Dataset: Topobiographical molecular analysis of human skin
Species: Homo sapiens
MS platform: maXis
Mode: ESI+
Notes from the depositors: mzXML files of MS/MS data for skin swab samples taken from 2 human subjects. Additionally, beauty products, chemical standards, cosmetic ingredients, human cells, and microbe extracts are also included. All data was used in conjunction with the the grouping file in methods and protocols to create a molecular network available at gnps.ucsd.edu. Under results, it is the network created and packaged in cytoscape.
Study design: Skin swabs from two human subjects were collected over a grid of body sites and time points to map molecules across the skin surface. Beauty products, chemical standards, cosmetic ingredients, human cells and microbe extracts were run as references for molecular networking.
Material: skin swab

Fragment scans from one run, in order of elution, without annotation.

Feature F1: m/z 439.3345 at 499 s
{95.0846, 43} / {105.0682, 81} / {107.0845, 66} / {109.0652, 43} / {119.0841, 48} / {125.0600, 36} / {125.0889, 38} / {133.1012, 64}
{134.0932, 38} / {135.0388, 38} / {137.0981, 38} / {142.0777, 34} / {149.0937, 100} / {159.1168, 47} / {161.1281, 36} / {163.1458, 43}
{177.1265, 74} / {187.1492, 43} / {193.1255, 41} / {199.1115, 34} / {205.1917, 36} / {216.1448, 41} / {229.2002, 38} / {241.2106, 60}
{245.0600, 34} / {269.9800, 33} / {287.2310, 40} / {299.2519, 34} / {421.3461, 36} / {423.3671, 34} / {437.3444, 33}

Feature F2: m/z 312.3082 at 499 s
{97.1021, 40} / {98.9841, 31} / {105.0321, 100} / {109.0964, 35} / {115.0993, 42} / {139.9918, 39} / {149.0588, 71} / {163.1458, 34}
{191.1743, 34} / {205.1945, 31} / {209.1148, 34} / {252.2454, 37} / {276.2687, 37} / {293.2702, 35} / {310.3098, 31}

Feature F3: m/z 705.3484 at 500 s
{95.0520, 4} / {105.0314, 6} / {159.1204, 3} / {163.0712, 5} / {199.1449, 3} / {221.0861, 4} / {233.0841, 3} / {240.0961, 3}
{268.0004, 3} / {287.1330, 4} / {291.2069, 3} / {313.2655, 3} / {338.1114, 3} / {343.1530, 9} / {365.1342, 100} / {366.1383, 20}
{377.3301, 4} / {417.3055, 4} / {537.3710, 4} / {581.4089, 3} / {585.4336, 17} / {586.4307, 12} / {587.4424, 8} / {603.4438, 8}
{604.3640, 3} / {604.4429, 5} / {605.4468, 4} / {625.4940, 3} / {655.4600, 4}

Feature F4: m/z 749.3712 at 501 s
{119.0963, 19} / {123.1154, 19} / {145.1032, 22} / {159.1304, 16} / {173.1515, 16} / {214.1529, 16} / {230.9461, 18} / {239.0846, 15}
{269.7161, 24} / {270.9770, 17} / {272.7078, 21} / {287.1397, 17} / {289.2255, 18} / {290.2271, 19} / {298.7360, 19} / {307.7477, 18}
{337.1055, 24} / {377.2237, 18} / {426.3172, 19} / {447.2367, 16} / {549.5093, 17} / {560.3939, 17} / {585.4169, 19} / {623.4371, 16}
{629.4573, 100} / {630.4688, 45} / {647.4622, 50} / {648.4763, 30} / {649.4688, 38} / {650.4816, 26} / {718.6835, 17} / {727.5798, 23}
{743.0747, 17} / {743.5737, 17} / {747.5073, 16} / {747.5500, 41}

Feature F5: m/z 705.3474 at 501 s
{109.0962, 4} / {133.0590, 4} / {133.0842, 6} / {142.9368, 4} / {151.0349, 4} / {163.0728, 15} / {221.1392, 4} / {227.1247, 5}
{239.0816, 5} / {265.0887, 4} / {266.1061, 4} / {272.1990, 4} / {283.1078, 4} / {287.1362, 4} / {297.1997, 4} / {331.1711, 4}
{343.1577, 5} / {345.1557, 4} / {365.1331, 100} / {366.1358, 17} / {367.1419, 7} / {405.2878, 5} / {437.7680, 4} / {449.3146, 5}
{455.3668, 4} / {557.4136, 4} / {585.4321, 43} / {586.4309, 7} / {587.4376, 8} / {604.4487, 13} / {605.4451, 9} / {625.4191, 4}
{625.4721, 7} / {661.3979, 4} / {702.5293, 5} / {703.5173, 5}

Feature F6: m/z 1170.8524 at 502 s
{105.0681, 5} / {106.8938, 5} / {109.1024, 7} / {111.1195, 4} / {121.0986, 5} / {123.1166, 6} / {136.1220, 6} / {145.0468, 5}
{147.1156, 5} / {161.1341, 5} / {175.1479, 5} / {181.1141, 5} / {189.1589, 6} / {203.1786, 8} / {204.1731, 5} / {207.2155, 5}
{229.1915, 13} / {243.2048, 8} / {257.2274, 6} / {258.2262, 8} / {259.2365, 6} / {270.0776, 5} / {280.0717, 5} / {285.2545, 5}
{287.2777, 5} / {365.1276, 8} / {397.3805, 100} / {398.3817, 30} / {399.3864, 5} / {400.3938, 5} / {594.4705, 72} / {595.4736, 23}
{596.4782, 5} / {599.4268, 62} / {600.4347, 17} / {1137.7377, 7}

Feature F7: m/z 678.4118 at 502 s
{123.0360, 5} / {135.1148, 5} / {149.0598, 4} / {150.0615, 4} / {151.0977, 4} / {161.0951, 5} / {162.1364, 5} / {170.1260, 4}
{171.0998, 4} / {177.0885, 4} / {177.1097, 4} / {250.0427, 5} / {336.2238, 5} / {337.1023, 50} / {338.1042, 10} / {343.2524, 4}
{345.1594, 4} / {365.1325, 100} / {366.1368, 24} / {367.1367, 5} / {367.2391, 4} / {384.1437, 5} / {454.0144, 4} / {473.8533, 4}
{581.4538, 12} / {582.4650, 3} / {598.4854, 47} / {599.4879, 12} / {601.4492, 4} / {603.4425, 10} / {627.6287, 4} / {644.4001, 4}
{661.3775, 5} / {675.4724, 5} / {676.4672, 4} / {676.5986, 4}

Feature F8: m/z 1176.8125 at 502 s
{135.1123, 4} / {149.1300, 4} / {155.0859, 4} / {171.1128, 5} / {185.1336, 4} / {189.1233, 6} / {215.1373, 4} / {216.1416, 6}
{230.2003, 5} / {238.1560, 5} / {262.0997, 4} / {275.1426, 4} / {279.8388, 5} / {289.0834, 4} / {337.1067, 4} / {348.3953, 4}
{366.1350, 4} / {373.1875, 4} / {397.3837, 21} / {398.3889, 9} / {399.3798, 7} / {424.7749, 4} / {529.3127, 4} / {549.3692, 4}
{589.3914, 4} / {595.4656, 6} / {597.5524, 4} / {599.1938, 4} / {599.4259, 100} / {600.4305, 44} / {601.4330, 7} / {602.4980, 6}
{605.4639, 4} / {661.2292, 4} / {1097.6193, 4} / {1127.6406, 5}

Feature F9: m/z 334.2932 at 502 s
{105.0324, 10} / {109.0941, 6} / {113.1324, 7} / {131.0826, 6} / {133.1071, 7} / {149.0576, 100} / {150.0615, 26} / {153.1262, 6}
{159.0501, 7} / {161.1279, 7} / {164.1527, 8} / {181.1917, 6} / {191.1712, 8} / {217.0780, 6} / {217.1951, 7} / {230.1973, 6}
{235.0947, 7} / {250.8544, 8} / {300.8633, 6} / {319.0735, 7}

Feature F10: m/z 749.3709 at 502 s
{116.1146, 10} / {137.0888, 9} / {142.9369, 15} / {149.0624, 9} / {157.0806, 9} / {173.1543, 22} / {175.1600, 9} / {176.1349, 9}
{231.1941, 10} / {233.1695, 15} / {237.0714, 16} / {237.1143, 9} / {239.0869, 14} / {241.2016, 11} / {265.1030, 14} / {270.7285, 11}
{283.1114, 19} / {298.7378, 23} / {307.2405, 9} / {333.2688, 9} / {337.1031, 38} / {338.1062, 10} / {365.7932, 9} / {369.2693, 10}
{391.2454, 10} / {395.3183, 9} / {405.3080, 9} / {504.3609, 10} / {629.4583, 100} / {630.4595, 33} / {631.4735, 12} / {648.4678, 20}
{649.4641, 19} / {736.1485, 10} / {743.5511, 9} / {747.5535, 10}

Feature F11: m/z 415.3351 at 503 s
{95.0872, 77} / {105.0642, 63} / {113.0987, 73} / {116.0547, 73} / {117.0699, 63} / {135.0803, 70} / {137.0935, 63} / {141.1148, 83}
{145.0973, 73} / {149.0940, 73} / {152.1145, 73} / {164.1097, 63} / {172.1133, 63} / {176.1138, 63} / {185.1257, 100} / {194.0272, 70}
{197.1246, 63} / {209.1291, 67} / {244.0992, 70} / {275.2650, 70} / {296.1919, 70} / {335.1643, 63} / {378.0546, 73} / {379.3624, 90}
{396.3665, 80} / {397.3513, 67} / {399.3209, 63} / {399.3527, 63} / {401.3576, 73} / {413.3392, 63} / {413.3735, 63}

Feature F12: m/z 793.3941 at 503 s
{103.0765, 31} / {139.0324, 31} / {193.1227, 28} / {223.1277, 37} / {271.1638, 30} / {280.2218, 31} / {291.1902, 28} / {295.0604, 31}
{317.7648, 27} / {337.1012, 44} / {365.1326, 69} / {366.1393, 41} / {366.3752, 27} / {382.9800, 28} / {389.2917, 28} / {413.3796, 37}
{452.3348, 27} / {455.3080, 27} / {472.0769, 31} / {483.3750, 39} / {488.3578, 28} / {493.3351, 28} / {507.4061, 31} / {586.4346, 28}
{673.4926, 100} / {674.4853, 72} / {675.5552, 28} / {691.4929, 59} / {692.4985, 79} / {693.5009, 42} / {694.5170, 39} / {695.5078, 28}
{748.7926, 30} / {789.5789, 28} / {790.5038, 27} / {791.5771, 38}

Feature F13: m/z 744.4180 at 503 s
{101.0959, 6} / {109.1026, 5} / {112.0903, 6} / {127.0377, 5} / {141.0889, 6} / {145.1153, 7} / {173.1485, 9} / {175.1310, 6}
{185.1219, 5} / {191.1605, 6} / {231.1971, 5} / {233.1735, 6} / {241.1993, 12} / {299.2415, 5} / {307.2424, 6} / {327.1290, 5}
{332.1029, 5} / {337.1008, 7} / {337.2677, 6} / {349.1957, 5} / {383.3186, 5} / {430.1108, 5} / {607.1193, 6} / {629.4595, 17}
{632.2902, 5} / {642.5175, 9} / {643.5212, 8} / {644.5243, 8} / {647.3367, 6} / {647.4697, 100} / {648.4760, 40} / {648.7119, 5}
{649.4720, 11} / {663.4417, 6} / {664.3113, 7} / {742.8580, 5}

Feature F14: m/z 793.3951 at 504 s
{105.0684, 18} / {141.1112, 25} / {143.0821, 21} / {167.0802, 21} / {195.0535, 18} / {197.0215, 17} / {233.0724, 18} / {239.2348, 20}
{270.2744, 17} / {275.1565, 17} / {303.1582, 20} / {329.1534, 17} / {337.1005, 100} / {337.2645, 18} / {365.1318, 46} / {378.9215, 17}
{381.2976, 20} / {419.2378, 17} / {448.3441, 17} / {451.3380, 17} / {482.3695, 20} / {483.3882, 17} / {485.3446, 17} / {487.1903, 21}
{506.3861, 17} / {563.4678, 21} / {599.4192, 21} / {661.5121, 20} / {673.4796, 95} / {674.4901, 37} / {691.4990, 26} / {692.5043, 46}
{693.5052, 23} / {694.5047, 26} / {755.3808, 17} / {790.5534, 30}

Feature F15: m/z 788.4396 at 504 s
{121.0945, 7} / {124.1215, 8} / {131.0693, 6} / {187.1494, 8} / {207.0930, 8} / {217.0756, 6} / {217.1605, 7} / {261.1098, 7}
{269.7125, 9} / {280.1290, 6} / {285.1090, 6} / {322.3094, 6} / {337.1031, 9} / {349.1610, 6} / {361.8459, 7} / {365.1337, 12}
{366.0522, 7} / {413.3720, 6} / {419.1971, 6} / {423.2408, 7} / {423.3430, 7} / {447.2998, 7} / {503.3127, 7} / {509.3612, 7}
{513.3761, 6} / {532.3419, 6} / {673.4752, 17} / {686.5087, 7} / {687.5496, 8} / {688.5627, 9} / {691.4944, 100} / {692.4994, 73}
{693.4998, 22} / {694.5056, 11} / {784.5720, 7} / {786.5217, 9}

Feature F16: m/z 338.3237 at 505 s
{95.0830, 23} / {107.0795, 36} / {111.1135, 35} / {114.0904, 22} / {121.1009, 18} / {122.1028, 24} / {123.1153, 26} / {125.0938, 20}
{125.1300, 20} / {135.1138, 17} / {149.1272, 33} / {153.0206, 19} / {153.1289, 19} / {155.0440, 17} / {156.1351, 20} / {163.1483, 31}
{184.1396, 17} / {209.1837, 23} / {226.2171, 35} / {233.2257, 18} / {235.2321, 21} / {240.2302, 32} / {240.2564, 19} / {242.8458, 18}
{254.2417, 30} / {265.2552, 32} / {296.2893, 26} / {299.2874, 37} / {302.2342, 20} / {303.3016, 45} / {304.3058, 62} / {310.9579, 18}
{315.2605, 19} / {321.3113, 100} / {322.3182, 41} / {323.3145, 20}

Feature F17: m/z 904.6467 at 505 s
{121.0703, 74} / {155.1034, 50} / {168.9534, 53} / {195.1393, 50} / {218.0782, 58} / {243.1031, 55} / {276.8770, 66} / {297.1369, 50}
{304.2249, 58} / {337.0981, 58} / {338.1079, 100} / {365.1241, 53} / {366.1312, 53} / {403.2318, 63} / {413.0481, 50} / {430.0901, 55}
{430.2592, 58} / {430.3746, 66} / {442.2684, 55} / {483.3618, 53} / {535.3591, 58} / {561.3986, 47} / {565.3989, 50} / {592.4488, 58}
{629.4536, 53} / {649.4193, 63} / {659.2069, 50} / {724.6740, 50} / {748.9393, 50} / {825.6011, 50} / {837.4565, 45} / {864.5911, 50}
{871.4915, 50} / {887.6582, 71} / {895.6264, 53} / {901.6877, 66}

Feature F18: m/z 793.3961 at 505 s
{115.0715, 23} / {163.0670, 28} / {186.1143, 25} / {265.0923, 23} / {286.2646, 24} / {287.1535, 23} / {309.1236, 23} / {311.2911, 28}
{337.1049, 51} / {343.3148, 22} / {365.1275, 37} / {367.2174, 28} / {371.1053, 24} / {384.3663, 23} / {407.2741, 23} / {455.3529, 25}
{459.3641, 24} / {461.2921, 23} / {469.3701, 20} / {481.3917, 28} / {483.3859, 40} / {484.3754, 28} / {519.4430, 23} / {601.4547, 24}
{623.4176, 24} / {657.3094, 30} / {673.4830, 100} / {674.4894, 78} / {675.4846, 23} / {688.1392, 24} / {691.4824, 19} / {692.4943, 75}
{693.5076, 30} / {694.5063, 34} / {791.4998, 17} / {791.5529, 36}

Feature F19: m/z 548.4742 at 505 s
{95.0861, 28} / {113.1304, 36} / {115.1099, 33} / {149.0599, 33} / {159.1380, 36} / {162.8995, 34} / {175.1363, 30} / {177.1122, 28}
{187.1492, 34} / {190.0844, 42} / {208.1354, 28} / {215.1142, 39} / {223.1277, 28} / {233.1176, 30} / {261.2027, 28} / {290.7255, 36}
{292.7052, 37} / {295.2243, 33} / {300.2880, 93} / {327.7477, 28} / {337.0990, 49} / {338.1043, 100} / {339.3411, 30} / {353.0871, 31}
{355.1036, 39} / {362.0345, 28} / {365.1393, 45} / {368.8758, 33} / {380.3542, 30} / {412.3776, 31} / {412.7815, 31} / {413.2704, 34}
{433.3122, 31} / {482.3744, 30} / {533.4472, 28} / {538.4272, 28}

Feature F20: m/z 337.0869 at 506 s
{97.1066, 35} / {105.0334, 28} / {111.1145, 58} / {116.9859, 26} / {121.0973, 31} / {123.1108, 26} / {125.1265, 27} / {128.1040, 26}
{133.0979, 34} / {137.1331, 32} / {139.1096, 30} / {142.9771, 27} / {147.1194, 28} / {149.1307, 92} / {162.9044, 27} / {168.1789, 27}
{179.1848, 31} / {182.0276, 31} / {185.1714, 26} / {207.2098, 28} / {212.1985, 27} / {217.1909, 28} / {222.2285, 28} / {226.2099, 59}
{236.2361, 27} / {254.2482, 27} / {254.8663, 36} / {298.3064, 35} / {302.2937, 28} / {303.3008, 69} / {307.9149, 35} / {319.2582, 35}
{319.2901, 27} / {321.3130, 100} / {322.3175, 30} / {335.1770, 28}

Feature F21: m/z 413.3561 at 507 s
{105.0671, 20} / {115.0565, 9} / {119.0846, 19} / {131.0837, 19} / {133.1020, 12} / {135.1159, 17} / {145.1022, 24} / {146.1037, 13}
{147.1152, 20} / {149.1303, 16} / {157.1018, 16} / {159.1163, 48} / {160.1168, 16} / {161.1330, 13} / {165.1632, 9} / {169.0982, 9}
{172.1131, 13} / {173.1296, 33} / {177.1256, 26} / {187.1438, 12} / {191.1377, 22} / {199.1436, 14} / {201.1607, 15} / {217.1573, 10}
{219.1718, 16} / {227.1759, 11} / {233.2208, 9} / {255.2091, 28} / {256.2173, 16} / {261.2498, 10} / {273.2466, 10} / {301.1368, 34}
{350.0899, 9} / {395.3643, 100} / {396.3683, 34} / {411.3583, 51}

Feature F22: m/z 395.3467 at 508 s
{91.0535, 16} / {95.0821, 12} / {105.0690, 37} / {107.0855, 12} / {109.0984, 13} / {117.0683, 26} / {119.0837, 30} / {130.0732, 12}
{131.0837, 28} / {133.0996, 62} / {137.1320, 18} / {145.0995, 76} / {146.1019, 22} / {147.1157, 34} / {149.0213, 25} / {149.1291, 13}
{159.1150, 76} / {160.1174, 12} / {161.1311, 17} / {167.0311, 13} / {173.1306, 28} / {185.1286, 15} / {187.1455, 22} / {199.1434, 19}
{201.1621, 14} / {213.1628, 28} / {241.1923, 27} / {247.2418, 14} / {255.2094, 25} / {275.2722, 19} / {289.2875, 22} / {297.2537, 13}
{301.2863, 17} / {327.3000, 12} / {393.2939, 100} / {393.3509, 12}

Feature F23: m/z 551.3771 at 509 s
{115.1098, 38} / {117.0897, 18} / {159.1328, 9} / {173.1523, 58} / {174.1543, 16} / {175.1298, 18} / {214.1562, 16} / {231.1940, 28}
{232.1915, 12} / {233.1741, 27} / {234.1735, 13} / {243.1730, 24} / {255.1521, 10} / {269.7187, 13} / {272.1995, 12} / {291.2154, 11}
{298.7409, 13} / {299.2343, 14} / {307.2455, 14} / {313.2723, 10} / {369.2613, 10} / {429.2836, 13} / {535.4567, 10} / {539.9106, 81}
{540.4108, 96} / {540.9105, 68} / {542.3874, 37} / {542.8839, 39} / {543.3977, 10} / {548.4253, 100} / {548.9258, 98} / {549.4275, 65}

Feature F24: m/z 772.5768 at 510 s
{95.0887, 46} / {117.0901, 56} / {123.0779, 40} / {132.0609, 50} / {133.0791, 48} / {177.1088, 83} / {184.0730, 79} / {184.8821, 44}
{184.9389, 42} / {199.1420, 42} / {227.1966, 42} / {228.2077, 40} / {239.1327, 40} / {249.1443, 44} / {251.2041, 40} / {293.2119, 40}
{337.0931, 100} / {341.3343, 40} / {346.1611, 40} / {353.2138, 42} / {367.1552, 44} / {377.2389, 46} / {385.3917, 69} / {409.3225, 42}
{427.3357, 52} / {429.2654, 40} / {433.3365, 48} / {460.3741, 48} / {473.3255, 42} / {499.4251, 44} / {570.9002, 48} / {592.6901, 42}
{691.5013, 42} / {755.5894, 77} / {756.6010, 50} / {757.4833, 42}

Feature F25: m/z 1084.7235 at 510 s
{115.1119, 18} / {119.0854, 17} / {141.1123, 13} / {163.1100, 13} / {164.1171, 18} / {173.1493, 25} / {174.1508, 14} / {219.1156, 14}
{233.0688, 12} / {243.1369, 14} / {261.1478, 13} / {275.2152, 18} / {289.1408, 13} / {297.1640, 12} / {313.2688, 14} / {337.1070, 20}
{348.0057, 13} / {365.1283, 13} / {381.0055, 14} / {455.7827, 14} / {531.3823, 16} / {541.3093, 14} / {554.3948, 15} / {564.3682, 14}
{565.4692, 14} / {589.4275, 16} / {634.5411, 17} / {667.4400, 13} / {703.4149, 16} / {744.6572, 15} / {919.4569, 13} / {1079.8208, 48}
{1080.8250, 100} / {1081.6715, 17} / {1081.8282, 35} / {1082.8330, 16}

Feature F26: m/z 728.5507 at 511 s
{121.0986, 16} / {123.0845, 14} / {131.0872, 14} / {133.0848, 13} / {141.1133, 14} / {143.0627, 19} / {149.0598, 13} / {198.8532, 15}
{199.1337, 14} / {199.1730, 20} / {221.1331, 22} / {227.1315, 13} / {246.1409, 14} / {253.2959, 16} / {265.1600, 14} / {269.7151, 20}
{270.8722, 13} / {283.1847, 15} / {307.1724, 14} / {311.2523, 15} / {337.1029, 100} / {338.1085, 25} / {341.3394, 13} / {383.3493, 22}
{386.3604, 15} / {390.0386, 13} / {441.2693, 17} / {442.7532, 14} / {453.2458, 26} / {454.2561, 13} / {455.3372, 18} / {459.2883, 13}
{476.3322, 13} / {540.2137, 13} / {711.5621, 58} / {712.5629, 57}

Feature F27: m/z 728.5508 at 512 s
{147.1147, 19} / {157.0856, 22} / {197.0715, 27} / {211.0656, 24} / {219.1188, 22} / {221.1335, 19} / {227.1259, 42} / {233.1844, 20}
{251.1634, 20} / {263.0826, 19} / {269.7153, 19} / {277.0987, 23} / {291.2240, 25} / {293.2224, 25} / {295.2299, 22} / {297.3083, 25}
{303.2201, 22} / {337.1019, 100} / {338.1078, 28} / {341.3400, 17} / {365.1327, 29} / {385.3726, 19} / {393.3619, 22} / {401.2181, 23}
{403.2477, 19} / {408.7841, 25} / {424.3174, 18} / {453.2451, 29} / {459.2916, 25} / {521.3738, 20} / {568.5091, 21} / {609.4728, 20}
{611.3935, 19} / {628.1474, 19} / {711.5529, 64} / {725.5866, 19}

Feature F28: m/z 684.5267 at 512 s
{95.0888, 18} / {105.0641, 15} / {126.1049, 19} / {129.0873, 14} / {133.0856, 17} / {177.1100, 29} / {185.1338, 16} / {244.0556, 14}
{253.1745, 15} / {295.2234, 18} / {323.1245, 14} / {328.1257, 15} / {337.1052, 24} / {338.1048, 21} / {341.3415, 21} / {353.2141, 20}
{355.2835, 14} / {365.1357, 17} / {366.1288, 15} / {367.1366, 22} / {385.2321, 17} / {410.2406, 15} / {415.2608, 34} / {416.7698, 15}
{435.2263, 14} / {448.4149, 15} / {509.4143, 15} / {580.5130, 16} / {596.3508, 14} / {614.9727, 16} / {624.4953, 22} / {648.5055, 14}
{649.4849, 15} / {663.4966, 15} / {667.5363, 100} / {668.5392, 41}

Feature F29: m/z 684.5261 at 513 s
{113.1346, 11} / {116.1103, 11} / {132.9903, 9} / {133.0853, 28} / {141.1101, 9} / {149.1303, 10} / {169.9084, 9} / {178.1167, 9}
{197.1273, 10} / {221.1346, 11} / {229.1941, 10} / {233.0812, 13} / {240.1534, 9} / {256.1569, 9} / {269.7186, 10} / {300.2018, 9}
{307.1900, 9} / {337.1024, 22} / {338.0965, 10} / {339.1176, 17} / {341.3390, 24} / {353.0497, 10} / {366.1376, 16} / {367.1362, 11}
{369.2538, 9} / {380.7343, 10} / {401.3456, 13} / {404.3663, 9} / {415.2498, 22} / {418.2647, 9} / {427.2950, 9} / {482.9771, 11}
{483.3792, 11} / {505.3390, 10} / {667.5338, 100} / {668.5349, 33}

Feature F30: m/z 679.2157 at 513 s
{135.0780, 3} / {149.0648, 4} / {211.9909, 3} / {217.1543, 3} / {234.1812, 3} / {236.1233, 4} / {272.1861, 4} / {277.0954, 4}
{293.8832, 3} / {327.1288, 3} / {337.1037, 55} / {338.1025, 17} / {339.1046, 6} / {345.3223, 3} / {365.1331, 100} / {366.1361, 18}
{367.1389, 11} / {385.3687, 4} / {387.2365, 3} / {393.3362, 3} / {410.3936, 3} / {452.3050, 4} / {467.9689, 3} / {474.1654, 3}
{479.3879, 3} / {615.4213, 3} / {654.9717, 3} / {663.3686, 4} / {675.4052, 3} / {677.4615, 4}
